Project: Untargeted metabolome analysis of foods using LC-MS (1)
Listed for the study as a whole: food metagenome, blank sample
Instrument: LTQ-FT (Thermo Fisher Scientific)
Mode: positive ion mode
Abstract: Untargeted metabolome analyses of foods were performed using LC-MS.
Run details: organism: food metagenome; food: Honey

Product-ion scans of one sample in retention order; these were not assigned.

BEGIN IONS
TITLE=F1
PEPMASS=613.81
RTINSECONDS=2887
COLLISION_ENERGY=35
609.7784 45
597.2120 64
596.0880 96
595.3324 42
578.3087 39
577.2701 42
572.4448 76
569.3468 43
533.0787 53
491.5245 17
468.1818 100
404.1189 12
258.1636 10
END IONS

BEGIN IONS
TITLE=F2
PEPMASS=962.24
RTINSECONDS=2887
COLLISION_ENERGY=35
944.2731 100
943.1309 12
926.5569 26
901.7316 11
896.3946 70
800.5359 43
799.3359 81
724.1705 26
600.6334 31
426.7246 23
END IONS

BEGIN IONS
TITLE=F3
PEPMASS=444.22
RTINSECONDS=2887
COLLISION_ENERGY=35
435.3500 11
430.7474 17
427.1678 100
426.1755 72
409.1024 55
408.2961 8
404.2692 5
400.3297 26
399.4828 5
398.1331 17
390.7163 18
373.1637 6
354.2902 6
339.3326 5
329.3180 14
271.9511 6
264.2285 5
151.9476 5
END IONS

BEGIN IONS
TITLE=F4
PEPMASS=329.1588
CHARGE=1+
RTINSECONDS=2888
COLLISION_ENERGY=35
313.9388 2
311.1254 100
293.1522 8
283.2030 4
274.9986 3
262.7711 2
252.9724 3
184.9753 14
166.9958 33
148.8100 3
139.0460 3
126.9155 2
121.0820 3
108.9463 3
107.0258 5
END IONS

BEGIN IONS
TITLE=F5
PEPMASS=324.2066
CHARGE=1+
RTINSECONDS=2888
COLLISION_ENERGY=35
268.1652 100
212.0327 4
END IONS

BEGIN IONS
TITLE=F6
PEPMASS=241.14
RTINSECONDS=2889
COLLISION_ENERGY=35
223.1748 100
220.0414 5
213.1494 5
209.1108 5
205.1161 31
197.0683 45
183.0812 8
181.1342 5
179.1017 14
177.0614 9
167.0398 17
165.0815 5
157.0890 5
152.9281 9
149.0110 4
139.0982 5
136.9312 10
130.9932 5
END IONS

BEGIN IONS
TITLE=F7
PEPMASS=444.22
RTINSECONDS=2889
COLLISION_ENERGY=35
435.6951 14
427.0680 100
426.1127 79
409.3030 86
408.6925 18
400.4173 11
399.7337 8
398.4091 19
390.8820 16
386.3100 7
382.1746 11
374.8423 6
373.3086 15
371.3516 11
356.3308 7
344.3802 6
334.1311 8
329.2255 13
END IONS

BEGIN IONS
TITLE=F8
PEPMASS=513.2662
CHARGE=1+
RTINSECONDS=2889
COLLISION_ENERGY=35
495.3153 52
469.4421 6
454.0324 9
453.3055 100
425.2134 22
423.2630 35
393.0779 28
377.4009 3
351.4008 37
333.2972 37
END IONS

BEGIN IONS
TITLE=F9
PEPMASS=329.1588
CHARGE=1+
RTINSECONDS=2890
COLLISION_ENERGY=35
312.1837 4
311.1848 100
293.0906 9
284.1281 3
252.9511 4
250.7289 2
184.9702 17
166.9799 36
148.9765 5
144.9727 3
127.0885 4
109.0586 4
106.9141 2
END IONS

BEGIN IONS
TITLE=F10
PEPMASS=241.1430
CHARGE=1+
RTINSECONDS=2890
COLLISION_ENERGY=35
223.1550 100
208.9614 4
205.0740 33
197.0933 54
194.9448 5
185.0611 5
183.0884 4
179.0889 16
177.1583 7
167.0585 20
165.1696 5
157.0090 4
153.0053 11
144.9662 3
140.9878 4
138.9611 7
137.0980 11
127.0055 7
END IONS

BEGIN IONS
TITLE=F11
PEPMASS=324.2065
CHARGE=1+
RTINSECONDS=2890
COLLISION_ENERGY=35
268.1137 100
212.1143 3
END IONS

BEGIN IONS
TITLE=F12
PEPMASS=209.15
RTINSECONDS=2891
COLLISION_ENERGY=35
191.0668 67
189.1131 4
173.1785 11
167.1392 2
165.1007 2
163.1881 2
152.9749 100
151.0809 5
149.0303 4
135.0680 11
133.0450 3
109.0442 85
98.9207 3
END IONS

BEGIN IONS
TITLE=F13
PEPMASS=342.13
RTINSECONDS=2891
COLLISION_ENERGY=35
325.0458 5
324.1677 100
306.0857 9
298.3224 3
296.1421 21
280.2455 5
278.2250 9
190.0921 2
END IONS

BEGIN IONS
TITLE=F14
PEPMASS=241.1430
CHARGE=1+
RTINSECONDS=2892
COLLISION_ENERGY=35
223.1110 100
213.1598 6
205.0044 36
197.0878 54
183.0573 7
180.9568 5
179.1413 15
177.0258 8
166.9330 25
165.0148 7
156.9678 7
153.0126 13
148.9626 5
141.0605 5
139.0726 5
137.0118 14
126.9641 5
123.0048 6
END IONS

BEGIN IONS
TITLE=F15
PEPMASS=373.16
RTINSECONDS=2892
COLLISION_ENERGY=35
364.2000 5
355.2014 100
344.8354 7
343.0651 14
337.1574 27
329.1442 4
327.1882 19
313.2031 27
311.2014 11
309.1566 16
295.1763 15
283.2728 21
273.2603 6
264.0751 30
247.2057 11
245.0477 7
235.0800 7
219.0901 6
END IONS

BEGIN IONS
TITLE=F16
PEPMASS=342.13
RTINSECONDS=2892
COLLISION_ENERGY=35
324.9424 2
324.1371 100
306.0639 11
296.1270 20
280.1960 5
278.2196 7
END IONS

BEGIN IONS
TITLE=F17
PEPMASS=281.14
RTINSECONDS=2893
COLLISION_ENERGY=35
272.1215 18
263.9716 2
263.0727 100
253.1674 5
251.1213 5
250.2197 2
245.0680 4
240.0067 4
239.1025 7
235.0321 25
221.0685 9
200.0823 50
196.7630 6
193.0272 3
191.1059 8
158.9024 4
157.1233 3
95.0401 2
END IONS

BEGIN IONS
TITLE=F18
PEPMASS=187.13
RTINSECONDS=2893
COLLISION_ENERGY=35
172.1281 2
170.1714 4
169.0387 100
159.0935 13
156.9863 16
151.0218 14
145.9324 4
142.0185 5
141.1420 4
131.0263 2
126.9629 8
110.8795 3
109.0629 11
96.9653 7
END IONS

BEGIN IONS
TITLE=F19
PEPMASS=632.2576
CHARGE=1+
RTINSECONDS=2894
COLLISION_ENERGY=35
614.0867 5
470.3178 100
452.3480 13
END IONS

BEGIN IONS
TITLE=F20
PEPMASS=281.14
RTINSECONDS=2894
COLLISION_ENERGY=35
272.0929 38
263.1787 100
258.0134 4
250.2166 3
239.1369 16
234.9059 33
233.1379 11
225.0215 5
221.2317 10
213.0638 15
209.0895 5
207.0046 9
200.0300 47
191.0596 12
186.9723 3
181.1737 6
165.0469 3
END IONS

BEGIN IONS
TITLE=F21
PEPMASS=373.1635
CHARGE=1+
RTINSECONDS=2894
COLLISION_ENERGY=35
356.3065 5
355.0740 100
345.0650 6
343.2530 10
337.0970 26
329.2664 6
327.2032 15
313.1058 28
311.2270 7
309.1223 7
293.1866 4
283.1024 36
264.1446 39
263.0232 6
247.1057 7
243.2990 5
219.0711 9
201.0882 8
END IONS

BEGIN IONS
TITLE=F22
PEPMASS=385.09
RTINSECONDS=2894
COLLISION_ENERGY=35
375.9348 3
366.8942 100
348.9860 29
337.0765 4
324.9890 43
322.2491 6
307.0984 8
294.9926 89
276.9005 41
264.8989 11
258.9946 6
247.0657 3
133.0300 2
END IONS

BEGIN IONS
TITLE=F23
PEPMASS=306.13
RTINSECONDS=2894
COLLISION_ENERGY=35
287.9720 11
234.1610 100
214.1522 5
END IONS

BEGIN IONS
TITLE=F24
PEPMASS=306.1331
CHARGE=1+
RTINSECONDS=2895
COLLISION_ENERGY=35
289.0771 4
288.0819 21
246.1481 2
234.1407 100
214.1485 8
END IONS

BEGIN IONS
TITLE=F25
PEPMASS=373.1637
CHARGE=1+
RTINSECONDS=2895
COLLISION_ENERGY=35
355.2540 100
337.2736 30
329.1406 4
327.1875 11
312.9808 23
311.3659 6
309.1215 15
291.2311 9
283.1220 22
264.2238 46
263.0992 11
247.1909 4
234.8844 7
227.1943 5
221.2042 4
203.1035 6
189.0614 3
165.0620 4
END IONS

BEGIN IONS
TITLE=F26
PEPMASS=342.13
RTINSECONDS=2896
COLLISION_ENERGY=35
325.0292 4
324.1591 100
306.0686 10
296.1752 23
288.8365 3
280.2480 4
278.1136 9
END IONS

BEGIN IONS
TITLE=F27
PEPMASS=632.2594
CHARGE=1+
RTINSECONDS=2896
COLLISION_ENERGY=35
614.4289 2
606.2297 4
586.0563 3
558.2288 2
495.9673 4
482.3844 5
470.3422 100
452.4854 11
234.1234 3
215.9335 3
END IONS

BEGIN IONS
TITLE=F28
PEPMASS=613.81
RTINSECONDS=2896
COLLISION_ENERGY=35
596.3836 54
595.6761 100
579.0948 39
560.3483 20
552.5416 33
548.6192 26
526.3415 16
523.4393 78
492.1331 18
476.3214 43
468.5651 22
451.1868 12
450.3383 30
360.2159 41
291.3260 19
198.8171 26
END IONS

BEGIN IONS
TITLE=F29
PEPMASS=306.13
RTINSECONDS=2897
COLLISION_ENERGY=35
287.9879 14
234.0829 100
214.0931 5
END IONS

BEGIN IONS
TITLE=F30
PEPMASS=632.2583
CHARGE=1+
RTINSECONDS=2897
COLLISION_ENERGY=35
614.3094 5
470.2635 100
452.2911 9
END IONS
